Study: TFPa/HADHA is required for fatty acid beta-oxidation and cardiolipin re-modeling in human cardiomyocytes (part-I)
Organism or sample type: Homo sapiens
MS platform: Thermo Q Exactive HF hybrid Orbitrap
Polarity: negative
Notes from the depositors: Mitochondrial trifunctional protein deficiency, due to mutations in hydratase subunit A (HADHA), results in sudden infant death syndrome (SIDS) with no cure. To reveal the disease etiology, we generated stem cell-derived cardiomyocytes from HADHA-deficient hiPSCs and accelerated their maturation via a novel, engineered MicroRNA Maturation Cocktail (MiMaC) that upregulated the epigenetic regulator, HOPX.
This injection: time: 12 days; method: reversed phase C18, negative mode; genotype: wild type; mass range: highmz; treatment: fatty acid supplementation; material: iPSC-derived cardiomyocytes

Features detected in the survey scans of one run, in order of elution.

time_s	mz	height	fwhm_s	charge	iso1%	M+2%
506	1508.936	2.6e4	5	1	93	53
506	1702.951	1.7e4	1	-	-	-
506	1689.963	1.7e4	6	-	-	-
506	1719.906	1.6e4	2	-	-	-
506	1627.949	1.6e4	3	-	-	-
506	1675.942	1.5e4	3	-	-	-
506	1691.944	1.5e4	2	1	78	-
506	1717.935	1.4e4	3	1	108	-
506	1593.936	1.4e4	3	-	-	-
507	1633.945	2.1e4	2	-	-	-
507	1515.940	1.7e4	5	-	-	-
507	1507.913	1.9e4	5	-	-	-
507	1672.869	1.5e4	1	-	-	-
508	1715.920	1.7e4	1	1	77	-
508	1632.955	3.9e4	4	-	-	-
508	1659.955	3.6e4	2	-	-	-
508	1717.978	3.3e4	1	-	-	-
508	1595.927	3.1e4	1	-	-	-
508	1689.920	3.1e4	1	1	85	73
508	1633.909	3.0e4	1	-	-	-
508	1574.904	2.9e4	2	-	-	-
508	1734.940	2.8e4	2	-	-	-
508	1711.951	2.7e4	2	-	-	-
508	1695.925	2.6e4	2	-	-	-
508	1599.985	2.5e4	2	-	-	-
508	1669.893	2.5e4	2	1	97	-
508	1656.926	2.2e4	2	-	-	-
508	1624.951	2.2e4	3	-	-	-
508	1740.935	1.9e4	2	-	-	-
508	1545.885	1.9e4	1	1	108	-
508	1687.906	1.8e4	3	-	-	-
508	1737.908	1.7e4	2	-	-	-
508	1627.885	1.6e4	2	-	-	-
508	1719.926	1.5e4	1	-	-	-
508	1545.900	1.9e4	2	-	-	-
509	1689.938	3.3e4	2	-	-	-
509	1661.926	2.7e4	1	-	-	-
509	1435.962	2.4e4	2	-	-	-
509	1696.922	2.2e4	1	-	-	-
509	1597.988	8.0e4	4	-	-	-
